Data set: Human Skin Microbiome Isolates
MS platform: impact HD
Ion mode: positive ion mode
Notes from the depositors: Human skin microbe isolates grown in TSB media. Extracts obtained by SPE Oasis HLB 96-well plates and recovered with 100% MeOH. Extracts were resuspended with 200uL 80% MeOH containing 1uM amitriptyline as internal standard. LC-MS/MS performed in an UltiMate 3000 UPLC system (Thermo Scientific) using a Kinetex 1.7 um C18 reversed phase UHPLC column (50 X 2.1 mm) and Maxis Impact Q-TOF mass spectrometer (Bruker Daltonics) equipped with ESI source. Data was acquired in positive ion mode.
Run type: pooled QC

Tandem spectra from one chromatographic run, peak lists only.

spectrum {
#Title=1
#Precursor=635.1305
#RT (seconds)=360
mass|I(rel)
91.027|0.01
223.049|0.02
225.044|0.01
233.049|0.01
266.982|0.01
282.040|0.01
285.001|0.01
285.999|0.01
299.053|0.01
300.047|0.01
301.050|0.01
304.250|0.02
305.246|0.01
311.280|0.01
353.261|0.10
354.261|0.03
355.065|0.02
356.058|0.02
357.062|0.03
358.062|0.01
361.020|0.01
537.499|0.01
617.113|0.01
618.122|0.01
633.159|0.01
633.453|0.04
635.130|1.00
}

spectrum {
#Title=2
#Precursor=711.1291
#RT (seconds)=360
mass|I(rel)
199.160|0.01
223.046|0.01
284.995|0.01
300.049|0.01
341.018|0.01
341.255|0.01
353.259|0.01
355.070|0.01
356.059|0.01
357.047|0.01
359.032|0.01
360.027|0.01
361.013|0.02
415.027|0.01
417.132|0.01
537.480|0.01
693.107|0.01
694.123|0.01
695.126|0.01
709.157|0.01
711.129|1.00
}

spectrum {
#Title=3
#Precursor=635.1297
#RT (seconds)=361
mass|I(rel)
223.045|0.02
224.047|0.01
225.027|0.01
283.260|0.01
284.999|0.02
299.049|0.01
301.045|0.01
302.049|0.01
353.259|0.03
354.271|0.01
355.057|0.03
356.067|0.02
357.056|0.02
358.056|0.01
362.019|0.01
375.066|0.01
431.080|0.01
617.116|0.01
618.114|0.01
619.138|0.01
633.148|0.01
633.453|0.03
635.128|1.00
}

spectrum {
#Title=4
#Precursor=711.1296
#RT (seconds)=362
mass|I(rel)
194.988|0.01
201.108|0.01
299.247|0.01
301.050|0.01
302.108|0.02
312.146|0.01
341.257|0.02
356.060|0.01
357.043|0.01
359.022|0.01
361.019|0.02
417.029|0.01
418.042|0.01
431.067|0.01
523.465|0.02
537.488|0.01
538.477|0.01
693.120|0.01
694.117|0.01
709.148|0.02
711.128|1.00
}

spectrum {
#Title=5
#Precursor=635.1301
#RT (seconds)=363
mass|I(rel)
223.051|0.01
225.032|0.01
283.249|0.02
284.991|0.03
355.059|0.04
356.064|0.02
357.058|0.03
358.063|0.01
361.018|0.03
617.118|0.01
618.118|0.02
619.114|0.01
633.459|0.05
635.129|1.00
}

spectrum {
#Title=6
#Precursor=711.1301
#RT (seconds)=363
mass|I(rel)
86.066|0.02
231.061|0.03
299.243|0.02
302.107|0.03
341.258|0.06
361.020|0.03
711.130|1.00
}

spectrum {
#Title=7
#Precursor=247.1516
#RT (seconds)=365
mass|I(rel)
70.034|0.04
98.031|0.09
103.023|0.04
107.033|0.06
120.054|0.30
124.061|1.00
148.063|0.18
154.051|0.20
165.091|0.06
172.092|0.04
}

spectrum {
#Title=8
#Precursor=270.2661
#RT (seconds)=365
mass|I(rel)
102.063|0.12
211.125|0.05
270.265|1.00
}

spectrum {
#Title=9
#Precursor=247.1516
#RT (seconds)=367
mass|I(rel)
98.030|0.15
103.028|0.07
107.033|0.12
120.054|0.30
124.061|1.00
125.066|0.08
148.063|0.34
154.051|0.18
155.053|0.06
165.092|0.12
172.091|0.05
}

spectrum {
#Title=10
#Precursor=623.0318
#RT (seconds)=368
mass|I(rel)
125.965|0.04
269.923|0.05
287.935|0.04
289.932|0.07
290.916|0.04
291.926|0.04
329.947|0.04
331.945|0.13
333.942|0.04
351.951|0.09
353.947|0.05
373.957|0.05
393.963|0.25
395.959|0.05
413.970|0.16
415.967|0.13
455.983|0.21
457.979|0.07
475.989|0.23
477.985|0.40
478.980|0.04
540.004|1.00
541.005|0.08
558.015|0.35
623.032|0.81
}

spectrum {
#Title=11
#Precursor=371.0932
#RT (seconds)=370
mass|I(rel)
73.014|0.27
74.017|0.03
91.027|0.08
149.021|0.10
151.001|0.03
167.035|0.11
169.013|0.04
225.027|0.07
250.953|0.05
265.005|0.06
266.985|0.50
267.987|0.09
268.965|0.32
269.966|0.07
270.962|0.04
281.039|0.12
282.040|0.04
283.018|0.15
284.019|0.05
284.997|1.00
285.997|0.25
286.995|0.19
287.994|0.04
299.050|0.49
300.052|0.12
301.048|0.07
303.009|0.11
304.010|0.04
355.060|0.06
}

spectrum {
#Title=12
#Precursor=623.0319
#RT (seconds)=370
mass|I(rel)
125.965|0.04
269.924|0.04
289.932|0.06
290.914|0.04
291.925|0.04
329.947|0.04
331.943|0.11
351.952|0.08
353.947|0.05
373.957|0.04
393.964|0.21
413.971|0.14
415.966|0.12
455.983|0.18
457.978|0.06
475.989|0.22
477.986|0.37
540.003|1.00
541.005|0.08
558.014|0.30
623.031|0.81
}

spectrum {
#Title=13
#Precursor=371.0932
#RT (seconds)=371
mass|I(rel)
73.014|0.21
91.028|0.10
149.022|0.11
151.001|0.03
167.033|0.10
169.013|0.06
225.027|0.05
250.954|0.04
265.005|0.06
266.986|0.46
267.986|0.10
268.966|0.36
269.965|0.09
270.962|0.06
281.038|0.14
283.018|0.14
284.018|0.05
284.997|1.00
285.998|0.26
286.995|0.16
299.050|0.41
300.051|0.10
301.048|0.06
303.009|0.11
304.009|0.03
355.062|0.06
}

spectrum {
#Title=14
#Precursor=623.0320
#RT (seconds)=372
mass|I(rel)
125.965|0.04
274.919|0.04
287.935|0.05
289.931|0.07
290.915|0.05
291.927|0.04
329.948|0.04
331.944|0.12
351.950|0.09
353.947|0.04
373.957|0.05
391.967|0.04
393.964|0.22
395.959|0.05
413.970|0.15
415.967|0.13
455.982|0.19
457.979|0.07
475.989|0.22
477.985|0.41
478.982|0.04
540.004|1.00
541.006|0.09
558.015|0.34
623.031|0.87
}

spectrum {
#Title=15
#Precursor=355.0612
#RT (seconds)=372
mass|I(rel)
73.014|0.20
91.027|0.10
250.954|0.05
266.986|0.34
267.986|0.11
268.966|0.39
269.965|0.11
270.965|0.06
284.998|1.00
285.996|0.24
286.995|0.13
303.010|0.09
355.059|0.10
}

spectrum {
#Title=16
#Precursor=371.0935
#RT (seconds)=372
mass|I(rel)
73.014|0.28
91.027|0.10
149.022|0.10
151.001|0.04
167.034|0.11
169.014|0.07
225.027|0.06
250.954|0.06
265.006|0.06
266.986|0.48
267.986|0.12
268.966|0.40
269.966|0.09
270.963|0.05
281.039|0.14
282.039|0.04
283.018|0.17
284.019|0.05
284.997|1.00
285.997|0.23
286.995|0.15
299.050|0.42
300.051|0.10
301.048|0.06
303.009|0.11
355.060|0.05
}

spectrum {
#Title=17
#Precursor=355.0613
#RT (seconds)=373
mass|I(rel)
73.013|0.17
91.028|0.09
250.953|0.04
266.985|0.42
267.985|0.09
268.966|0.37
269.966|0.10
270.959|0.04
284.998|1.00
286.000|0.22
286.993|0.12
303.007|0.09
353.146|0.05
355.065|0.05
}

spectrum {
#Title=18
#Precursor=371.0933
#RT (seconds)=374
mass|I(rel)
73.014|0.26
91.027|0.08
149.021|0.11
151.001|0.03
167.034|0.11
169.014|0.06
225.026|0.06
250.953|0.06
265.006|0.06
266.985|0.46
267.986|0.10
268.966|0.37
269.966|0.09
270.962|0.04
281.038|0.13
282.038|0.03
283.018|0.16
284.017|0.04
284.997|1.00
285.998|0.24
286.995|0.16
299.050|0.40
300.050|0.12
301.048|0.06
303.009|0.09
355.062|0.07
}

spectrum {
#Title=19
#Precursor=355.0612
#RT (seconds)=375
mass|I(rel)
73.013|0.26
74.013|0.04
91.027|0.11
250.953|0.04
266.985|0.35
267.986|0.14
268.966|0.43
269.966|0.09
270.957|0.07
284.997|1.00
285.998|0.22
286.995|0.18
303.007|0.09
355.059|0.05
}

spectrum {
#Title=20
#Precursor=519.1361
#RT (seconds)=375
mass|I(rel)
73.013|0.07
91.028|0.04
147.042|0.14
149.022|0.35
150.019|0.05
167.034|0.37
168.037|0.05
169.031|0.03
221.068|0.03
225.026|0.11
239.080|0.11
240.079|0.03
281.038|0.27
282.040|0.07
283.018|0.14
284.020|0.05
299.050|1.00
300.050|0.32
301.049|0.15
326.956|0.06
341.009|0.03
344.969|0.25
345.967|0.07
346.964|0.06
359.020|0.12
360.019|0.05
415.029|0.06
516.390|0.06
}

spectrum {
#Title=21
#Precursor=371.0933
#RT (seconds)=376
mass|I(rel)
73.014|0.33
74.015|0.04
91.027|0.11
149.022|0.10
151.001|0.06
167.034|0.11
169.014|0.08
225.027|0.06
250.953|0.06
265.006|0.04
266.985|0.46
267.984|0.12
268.965|0.48
269.966|0.10
270.964|0.05
281.038|0.13
282.040|0.03
283.017|0.18
284.018|0.06
284.997|1.00
285.998|0.24
286.994|0.14
299.050|0.47
300.049|0.13
301.048|0.06
303.009|0.10
355.062|0.04
}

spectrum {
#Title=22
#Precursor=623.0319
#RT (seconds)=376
mass|I(rel)
269.923|0.05
289.931|0.08
290.917|0.04
291.925|0.04
331.943|0.14
333.943|0.04
351.951|0.09
353.947|0.04
373.956|0.04
393.963|0.21
395.958|0.04
413.971|0.14
415.966|0.14
455.982|0.20
457.979|0.08
475.989|0.23
477.985|0.41
540.004|1.00
541.006|0.10
558.015|0.35
623.031|0.89
}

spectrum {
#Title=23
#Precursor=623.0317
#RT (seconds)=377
mass|I(rel)
125.965|0.04
269.923|0.05
287.937|0.04
289.930|0.09
290.915|0.04
291.927|0.05
311.937|0.04
329.948|0.04
331.943|0.14
333.939|0.04
351.950|0.10
353.945|0.05
373.956|0.04
393.964|0.22
395.961|0.04
413.970|0.15
415.966|0.16
455.983|0.19
457.978|0.07
475.989|0.23
477.985|0.40
478.985|0.05
540.004|1.00
541.008|0.10
558.014|0.36
623.031|0.88
}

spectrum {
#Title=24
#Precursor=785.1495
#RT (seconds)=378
mass|I(rel)
167.034|0.01
184.055|0.01
223.047|0.02
297.064|0.01
299.051|0.01
356.061|0.01
357.040|0.01
359.021|0.02
361.017|0.02
415.035|0.01
416.032|0.01
420.980|0.01
523.468|0.02
524.472|0.01
769.139|0.02
783.157|0.01
785.149|1.00
}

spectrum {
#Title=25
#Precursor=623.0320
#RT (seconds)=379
mass|I(rel)
125.966|0.05
269.926|0.04
289.930|0.07
290.916|0.04
291.925|0.04
311.936|0.04
329.948|0.05
331.944|0.14
333.939|0.04
351.951|0.10
353.947|0.06
373.957|0.06
391.968|0.04
393.964|0.26
395.962|0.04
413.971|0.17
415.967|0.14
455.983|0.20
457.980|0.07
475.989|0.24
477.985|0.39
540.004|1.00
541.006|0.08
558.016|0.32
623.032|0.83
}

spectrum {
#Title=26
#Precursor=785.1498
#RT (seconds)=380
mass|I(rel)
184.053|0.02
194.980|0.01
225.024|0.01
239.078|0.01
356.060|0.01
359.033|0.02
361.020|0.03
416.033|0.02
417.022|0.02
523.465|0.03
524.480|0.02
767.154|0.01
768.128|0.01
783.172|0.02
785.149|1.00
}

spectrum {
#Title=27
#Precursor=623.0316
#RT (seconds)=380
mass|I(rel)
269.923|0.05
274.918|0.04
287.935|0.05
289.931|0.08
290.915|0.04
291.927|0.04
311.936|0.04
329.949|0.06
331.943|0.13
333.939|0.04
351.951|0.11
353.946|0.05
373.956|0.05
393.963|0.25
395.960|0.06
413.971|0.16
415.966|0.14
455.983|0.20
457.979|0.08
475.989|0.25
477.986|0.42
478.981|0.04
540.004|1.00
541.006|0.08
558.015|0.33
623.031|0.85
}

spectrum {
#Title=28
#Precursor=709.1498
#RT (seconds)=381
mass|I(rel)
73.014|0.01
223.046|0.03
224.048|0.01
225.024|0.01
225.046|0.01
268.986|0.01
281.040|0.01
284.998|0.02
286.000|0.01
286.995|0.01
299.048|0.03
300.051|0.01
301.050|0.02
302.049|0.01
341.258|0.01
355.062|0.03
356.062|0.02
357.058|0.04
358.059|0.02
359.020|0.01
360.020|0.01
361.022|0.01
373.090|0.01
381.291|0.01
430.086|0.01
431.085|0.02
433.073|0.01
523.469|0.01
537.481|0.01
707.186|0.01
707.358|0.01
709.149|1.00
}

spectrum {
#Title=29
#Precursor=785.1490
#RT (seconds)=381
mass|I(rel)
184.051|0.01
223.045|0.01
224.047|0.01
225.028|0.01
281.034|0.01
299.056|0.01
300.050|0.01
341.010|0.01
344.967|0.01
345.967|0.01
346.961|0.01
355.063|0.02
357.054|0.01
358.058|0.01
359.023|0.02
360.020|0.01
361.018|0.02
373.086|0.01
416.032|0.01
417.027|0.01
418.984|0.01
431.081|0.01
490.058|0.01
523.467|0.02
524.475|0.01
767.127|0.01
768.146|0.01
769.130|0.01
783.173|0.01
785.149|1.00
}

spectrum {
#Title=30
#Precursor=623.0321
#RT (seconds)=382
mass|I(rel)
125.966|0.04
269.923|0.05
287.935|0.05
289.930|0.07
290.916|0.06
291.927|0.04
311.936|0.04
329.948|0.04
331.945|0.13
333.940|0.04
351.951|0.10
352.936|0.04
353.948|0.06
373.955|0.04
393.963|0.25
395.961|0.05
413.970|0.14
415.965|0.14
455.983|0.20
457.976|0.06
475.990|0.22
477.985|0.37
540.004|1.00
541.006|0.10
558.015|0.32
623.031|0.83
}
